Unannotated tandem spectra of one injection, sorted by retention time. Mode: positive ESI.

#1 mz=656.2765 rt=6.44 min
656.2713	100
595.2444	26
596.2529	17
124.0365	11
235.1479	7
321.1503	5
175.1072	5
311.1646	5
247.1498	5
277.1609	4
220.1217	4
265.1499	4
521.2185	4
263.1455	4
433.1645	4
221.1273	4
249.1247	4
261.1266	3
207.1176	3
351.1565	3
535.2349	3
125.0404	3
195.1134	3
278.1720	2
193.0995	2
295.1654	2
371.1798	2
536.2327	2
181.0945	2
309.1471	2
434.1650	2
267.1331	2
373.1520	2
251.1454	2
293.1520	2
479.2240	2

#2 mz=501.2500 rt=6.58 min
293.1538	100
265.1589	75
311.1648	61
283.1690	57
501.2499	55
367.1911	46
263.1425	43
173.0956	30
223.1474	25
325.1808	21
251.1437	21
223.1123	21
427.2109	20
281.1529	18
221.1327	16
247.1479	16
275.1434	16
294.1577	15
235.1483	14
249.1259	12
181.0988	10
233.1335	10
109.0651	9
266.1607	9
165.0900	8
255.1740	8
284.1723	8
241.1591	8
237.1623	8
441.2275	7
175.1108	7
312.1674	6
368.1933	6
339.1982	6
248.1207	6
207.1188	6

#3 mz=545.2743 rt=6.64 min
309.1474	100
279.1373	75
281.1558	59
397.2051	43
263.1470	32
457.2163	25
327.1625	24
299.1615	21
367.1924	20
267.1356	19
310.1483	19
297.1491	19
237.1272	17
147.0858	16
147.0805	14
251.1435	14
207.1112	12
291.1367	12
221.1324	11
191.1047	10
253.1258	10
415.2152	10
189.0915	10
269.1516	8
245.1350	8
261.1390	8
235.1519	7
313.1768	7
195.1171	7
265.1164	7
248.1161	7
173.0956	6
311.1625	6
93.0713	6
227.1086	6
271.1300	6

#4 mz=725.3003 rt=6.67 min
255.0996	100
297.1148	87
309.1120	67
269.1183	67
429.1549	66
239.1062	66
327.1219	50
369.1341	48
227.1062	41
401.1617	40
577.2313	38
489.1802	36
299.1266	36
267.1020	35
197.0963	35
281.1183	33
339.1238	30
257.1190	22
341.1418	21
211.1107	20
387.1456	19
285.1122	17
517.2058	17
279.0998	16
221.0964	16
447.1653	15
359.1498	13
298.1143	13
430.1564	12
241.1239	12
149.0630	11
489.2205	10
237.0914	10
256.1104	10
191.0661	9
267.1269	9

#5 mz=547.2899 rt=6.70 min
175.1116	100
311.1641	75
399.2171	67
283.1681	48
253.1218	32
293.1530	17
173.0967	16
245.1535	14
265.1578	13
223.1142	12
145.0643	11
400.2173	10
312.1666	10
225.1270	10
251.1432	8
109.0646	8
176.1136	8
371.2232	7
281.1519	7
165.0901	7
263.1443	7
181.0976	6
459.2408	6
271.1341	6
329.1746	6
269.1537	6
381.2098	6
223.1476	5
225.1645	5
195.1175	5
267.1743	4
183.1149	4
211.1109	4
239.1766	4
135.0814	4
255.1722	4

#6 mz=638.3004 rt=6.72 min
293.1558	100
263.1444	54
124.0398	38
265.1598	37
235.1493	25
311.1653	23
416.1879	22
638.2983	18
251.1434	17
381.2078	13
247.1488	12
367.1918	12
221.1328	12
294.1580	11
223.1482	11
275.1431	10
281.1534	10
173.0965	9
283.1696	9
578.2758	9
434.1969	8
508.2347	7
490.2231	7
264.1462	6
233.1322	5
351.1965	5
131.0862	5
441.2282	4
266.1624	4
245.1324	4
515.2652	4
253.1588	4
223.1126	4
417.1898	4
237.1638	3
388.1901	3

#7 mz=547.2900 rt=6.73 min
175.1121	100
311.1642	74
399.2164	64
283.1690	40
253.1217	25
173.0959	16
293.1537	16
145.0653	15
245.1535	13
265.1596	13
225.1293	10
312.1658	9
223.1104	9
253.1549	9
329.1716	8
195.1168	8
459.2460	8
400.2219	7
176.1154	6
281.1521	6
165.0918	5
109.0647	5
251.1436	5
381.2078	5
271.1304	5
225.1630	5
211.1106	5
269.1538	4
135.0809	4
284.1745	4
237.1664	4
267.1750	4
263.1467	4
275.1395	3
371.2232	3
223.1441	3

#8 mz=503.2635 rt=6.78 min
295.1691	100
503.2656	43
267.1743	33
237.1641	29
253.1631	23
487.3434	20
265.1604	17
277.1559	15
355.1904	15
313.1817	13
133.1025	12
383.2229	11
485.3315	10
296.1672	9
268.1759	8
177.1249	8
443.2327	8
251.1402	7
225.1598	7
442.3995	7
411.2900	7
295.2097	6
195.1193	6
225.1262	6
253.1224	5
211.1123	5
425.3671	5
209.1346	5
235.1120	5
185.1333	5
485.2949	5
181.1032	4
227.1463	4
223.1496	4
425.3769	4
373.1930	4

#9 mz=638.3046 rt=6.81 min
293.1566	100
263.1448	63
124.0405	46
265.1604	41
416.1880	25
235.1489	24
311.1656	21
638.2990	19
251.1437	15
381.2077	13
247.1488	12
281.1546	11
367.1916	11
221.1329	11
223.1489	11
275.1434	10
173.0965	9
294.1578	9
283.1703	8
434.1981	8
578.2760	7
508.2343	6
490.2239	6
233.1327	5
264.1470	5
253.1588	5
131.0858	5
441.2278	4
245.1339	4
351.1955	4
223.1116	4
388.1922	4
266.1633	4
207.1169	3
515.2660	3
237.1645	3

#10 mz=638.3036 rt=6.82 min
293.1569	100
263.1450	60
265.1602	38
124.0403	34
416.1882	24
638.3003	22
235.1489	21
311.1655	20
251.1439	14
381.2079	12
367.1919	11
275.1436	10
247.1489	10
281.1545	10
223.1493	10
221.1333	9
294.1580	9
434.1982	8
173.0966	8
578.2773	8
283.1698	7
508.2351	7
490.2253	6
233.1327	5
441.2282	5
264.1470	5
253.1590	4
351.1970	4
245.1331	4
515.2665	4
131.0858	3
223.1125	3
266.1630	3
388.1909	3
417.1923	3
237.1639	3

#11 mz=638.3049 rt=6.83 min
293.1569	100
263.1451	67
124.0404	50
265.1602	43
638.3007	30
416.1885	27
235.1492	25
311.1654	24
251.1440	17
381.2075	15
367.1919	13
223.1489	12
247.1487	12
221.1330	11
275.1441	11
281.1542	11
173.0966	10
578.2768	10
294.1583	9
434.1977	9
283.1698	8
508.2347	8
490.2240	7
264.1475	6
233.1327	6
253.1590	5
131.0855	5
441.2287	5
223.1118	5
245.1325	4
515.2659	4
351.1969	4
266.1627	4
237.1641	4
388.1917	4
106.0289	4

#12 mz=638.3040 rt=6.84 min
293.1566	100
263.1449	57
124.0403	43
265.1601	36
235.1489	23
416.1877	22
311.1659	20
638.2986	17
251.1436	15
381.2079	11
247.1490	11
223.1488	10
221.1332	10
367.1916	10
281.1543	10
275.1443	10
173.0967	10
294.1577	8
283.1703	8
434.1976	8
578.2778	7
508.2359	6
264.1474	5
490.2244	5
233.1333	5
253.1595	5
131.0858	4
223.1126	4
441.2292	4
266.1630	4
351.1974	4
245.1330	4
388.1924	4
237.1637	3
515.2656	3
207.1171	3

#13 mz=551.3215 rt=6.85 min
297.1856	100
279.1728	41
315.1964	38
269.1903	36
267.1743	31
251.1797	20
533.3127	18
385.2372	18
387.2518	17
285.1826	13
161.1290	12
209.1321	10
237.1290	10
445.2619	9
107.0486	9
253.1931	9
197.1347	8
298.1924	8
213.1259	7
207.1190	7
316.1969	6
268.1735	6
149.0942	6
211.1383	6
367.2275	6
165.0901	6
241.1619	6
415.2505	6
159.0778	6
119.0872	6
157.1053	6
137.1039	5
135.0770	5
239.1776	5
161.0981	5
159.1180	5

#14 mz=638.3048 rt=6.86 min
293.1563	100
263.1448	50
124.0403	41
265.1602	34
235.1489	22
416.1877	20
311.1656	18
251.1442	14
638.2980	13
381.2072	11
247.1492	10
223.1485	10
275.1443	10
367.1915	10
221.1327	10
281.1544	10
173.0965	9
294.1580	8
283.1697	8
434.1980	7
578.2770	6
233.1334	5
264.1468	5
253.1589	4
508.2346	4
131.0857	4
245.1331	4
490.2235	4
266.1628	4
223.1121	4
207.1174	3
237.1638	3
181.1019	3
441.2271	3
351.1968	3

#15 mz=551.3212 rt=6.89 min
297.1848	100
279.1752	46
315.1966	43
269.1895	32
267.1744	27
251.1802	21
533.3128	15
385.2378	14
445.2609	14
209.1330	11
197.1320	11
367.2277	11
298.1872	9
237.1259	9
213.1278	9
387.2577	9
195.1168	9
285.1830	8
207.1192	8
239.1814	8
241.1244	7
241.1971	7
415.2510	7
253.1949	7
161.0958	6
207.1300	6
241.1610	6
137.0950	6
189.1284	6
257.1896	6
107.0509	6
211.1474	6
119.0849	5
159.1145	5
145.0997	5
345.2453	5

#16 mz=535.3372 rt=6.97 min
109.1010	100
501.3583	83
501.3289	78
145.1029	75
193.1235	73
147.1178	72
95.0853	65
173.1331	63
485.3313	61
197.1312	58
439.3485	58
285.1792	57
535.3292	54
175.1454	54
105.0685	52
483.3066	51
135.1158	46
159.1157	46
163.1140	45
209.1397	45
275.2013	42
295.1656	41
229.1967	39
123.1166	38
276.2036	38
499.3344	37
279.1883	37
161.1350	37
167.0997	35
173.1000	35
81.0677	35
137.0976	34
187.1495	34
121.1013	33
500.3089	32
185.1059	31

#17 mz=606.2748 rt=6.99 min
309.1483	100
279.1383	89
281.1538	69
251.1430	52
147.0804	49
310.1525	47
173.0965	43
327.1581	41
345.1685	40
280.1404	40
161.0967	36
159.0806	32
263.1424	30
123.0805	29
311.1646	29
282.1571	28
267.1357	28
105.0331	28
231.1377	27
221.1316	27
223.1130	27
225.1277	26
185.0961	24
299.1642	24
457.2234	24
239.1441	24
211.1120	23
189.0916	23
195.1171	23
175.0751	22
297.1472	22
135.0813	22
207.1160	22
328.1614	20
237.1269	20
291.1389	19

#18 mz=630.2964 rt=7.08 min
569.2715	100
570.2770	79
509.2498	48
630.2944	42
510.2541	31
571.2728	9
421.1992	7
333.1457	5
569.3580	4
511.2523	4
253.1214	3
570.3430	3
334.1436	3

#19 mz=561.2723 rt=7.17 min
325.1443	100
297.1492	44
279.1726	40
297.1846	36
237.1280	31
295.1320	31
173.0976	24
242.2871	23
343.1560	22
413.1941	21
251.1819	21
261.1289	20
221.1319	20
265.1198	20
251.1762	20
543.3345	19
223.1135	19
277.1221	18
293.1554	17
209.1323	16
161.0946	15
179.0869	15
265.1572	14
225.1246	14
279.1409	13
233.1300	13
248.1160	13
263.1409	13
249.1282	12
267.1339	12
235.1082	12
193.1016	12
195.1147	12
207.1138	12
205.0896	11
231.1184	11

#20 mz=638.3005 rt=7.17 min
293.1528	100
263.1412	93
124.0383	43
265.1587	43
235.1483	42
281.1537	37
311.1681	25
251.1421	25
221.1317	17
223.1461	17
173.0967	14
253.1250	14
253.1585	14
283.1700	14
264.1439	13
381.2110	12
416.1860	12
247.1476	12
237.1313	11
181.0968	10
245.1330	9
195.1168	9
275.1437	9
211.1127	9
223.1115	8
233.1309	8
295.1729	7
175.1124	7
185.0948	7
266.1586	7
282.1541	7
193.1006	7
367.1976	7
351.1951	7
131.0840	7
294.1614	7

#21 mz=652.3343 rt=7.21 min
175.1121	100
515.2656	37
293.1548	33
231.1386	33
311.1635	23
455.2435	17
381.2074	14
265.1593	12
441.2262	11
399.2179	11
367.1910	9
353.1730	9
283.1698	8
173.0948	7
263.1431	7
176.1148	6
516.2673	6
427.2115	5
325.1792	5
251.1401	5
294.1573	4
245.1531	4
339.1939	4
253.1575	4
253.1230	4
232.1409	3
281.1525	3
385.2010	3

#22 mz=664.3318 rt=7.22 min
351.1594	100
439.2114	50
291.1381	39
261.1274	33
321.1484	31
263.1419	23
309.1490	23
323.1631	18
231.1062	18
369.1698	15
352.1628	14
499.2316	13
233.1335	13
349.1783	11
249.1259	10
411.1806	10
279.1364	10
339.1577	10
247.1490	9
221.1305	8
273.1259	8
219.1149	8
281.1526	8
245.1333	7
440.2164	7
379.1905	6
527.2620	6
409.1993	5
333.1480	5
179.1061	4
322.1531	4
262.1297	4
292.1412	4
107.0487	4
235.1133	4
587.2822	3

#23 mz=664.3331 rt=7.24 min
351.1595	100
439.2120	53
291.1383	38
261.1276	31
321.1489	31
309.1490	21
263.1429	21
369.1705	19
323.1632	18
352.1619	15
231.1034	14
349.1796	13
499.2336	12
411.1812	11
339.1593	10
273.1275	10
233.1319	9
440.2155	9
279.1383	9
527.2654	8
221.1322	8
249.1262	8
379.1913	7
245.1331	7
219.1165	6
247.1478	6
333.1464	6
409.1977	5
281.1525	5
292.1402	4
322.1500	4
235.1472	4
587.2849	4
179.1051	3
262.1304	3

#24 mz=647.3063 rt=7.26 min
351.1588	100
291.1387	40
261.1275	39
321.1466	38
439.2123	34
263.1425	24
309.1466	22
233.1331	18
249.1261	17
231.1016	16
221.1302	13
273.1290	13
323.1599	13
349.1811	11
369.1741	11
219.1152	10
352.1633	10
411.1861	9
247.1475	8
339.1573	8
279.1392	7
440.2163	7
293.1508	6
262.1310	6
281.1486	6
245.1292	6
333.1487	5
218.1070	5
292.1359	5
220.1187	5
499.2285	5
311.1643	4
193.1021	4
235.1089	4
246.1088	4
248.1134	4

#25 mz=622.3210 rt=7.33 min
351.1581	100
369.1688	91
261.1266	72
309.1480	54
321.1479	49
291.1371	48
263.1411	35
249.1260	32
279.1347	30
339.1584	27
281.1520	26
251.1426	24
457.2242	24
233.1320	23
231.1018	23
273.1237	21
397.2003	18
311.1637	18
349.1801	18
245.1304	17
221.1333	17
439.2148	16
352.1624	15
327.1559	14
341.1751	14
545.2755	13
267.1346	12
237.1273	12
195.1152	12
155.0857	11
235.1491	11
137.0609	10
235.1181	10
299.1654	10
171.0820	10
246.1063	10

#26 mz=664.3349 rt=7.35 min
351.1606	100
439.2124	54
291.1378	28
261.1275	24
321.1485	24
309.1487	18
263.1432	16
369.1694	15
323.1640	15
352.1619	12
499.2317	11
231.1037	11
411.1816	9
349.1800	9
339.1580	9
440.2128	8
273.1265	8
233.1336	7
279.1374	7
527.2639	6
221.1322	6
219.1167	6
379.1892	6
409.2015	6
249.1272	5
245.1327	5
247.1479	5
281.1520	4
322.1504	4
292.1411	4
587.2833	3
333.1472	3

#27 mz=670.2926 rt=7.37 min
670.2920	100
610.2703	22
609.2661	22
124.0384	12
433.1617	4
175.1108	4
261.1269	4
263.1421	4
106.0296	4
221.1293	3
351.1688	3
277.1566	3
193.1053	3
309.1475	3
611.2728	3
265.1555	3
233.1288	3
291.1368	3
125.0393	3
249.1741	3
434.1596	3
248.1470	2
279.1348	2
549.2549	2
250.1646	2
550.2517	2
321.1467	2
143.0820	2
251.1486	2
322.1489	2
234.1458	2
295.1635	2
278.1758	2
253.1547	2
372.1743	2
222.1410	2

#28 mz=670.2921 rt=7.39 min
670.2924	100
609.2631	22
124.0379	21
610.2708	14
106.0304	7
175.1122	6
247.1487	6
248.1572	5
278.1618	4
296.1726	4
263.1400	4
236.1517	4
277.1590	4
265.1529	4
250.1651	3
176.1160	3
261.1248	3
295.1700	3
321.1476	3
370.1841	3
549.2465	3
433.1659	2
209.1273	2
611.2805	2
208.1179	2
125.0434	2
173.0919	2
239.1429	2
291.1406	2
351.1638	2
264.1435	2
281.1595	2
521.2178	2
145.0671	2
233.1357	2
249.1574	2

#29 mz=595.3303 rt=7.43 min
173.0955	100
277.1563	94
265.1580	86
295.1694	66
278.1613	54
247.1473	45
266.1642	44
337.1791	37
439.3586	34
296.1713	31
249.1608	30
161.1313	29
235.1482	29
207.1366	29
248.1506	28
175.1096	25
429.2277	23
174.0985	22
440.3626	21
221.1439	20
223.1469	18
239.1407	17
221.1335	17
307.1655	17
179.1397	14
236.1543	13
151.1497	13
233.1334	13
338.1815	13
313.1761	13
259.1449	13
369.2097	12
267.1742	12
224.1510	12
319.1700	11
250.1686	11

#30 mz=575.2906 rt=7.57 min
293.1550	100
263.1433	36
265.1588	32
311.1640	24
353.1752	17
251.1424	15
381.2063	13
283.1692	13
235.1479	13
367.1903	11
223.1475	10
281.1539	10
275.1425	9
294.1571	9
247.1473	9
173.0959	8
221.1320	8
515.2625	7
441.2260	6
223.1111	5
233.1313	4
325.1794	4
264.1459	4
266.1612	4
249.1262	3
312.1674	3
427.2118	3
237.1629	3
219.1158	3
323.1638	3
253.1574	3

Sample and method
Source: Euphorbia myrsinites
MS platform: Maxis II q-TOF
Study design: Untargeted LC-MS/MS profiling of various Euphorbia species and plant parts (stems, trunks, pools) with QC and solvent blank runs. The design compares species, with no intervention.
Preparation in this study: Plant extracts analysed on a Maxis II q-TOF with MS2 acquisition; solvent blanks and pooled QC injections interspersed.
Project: Various plant parts
Accession: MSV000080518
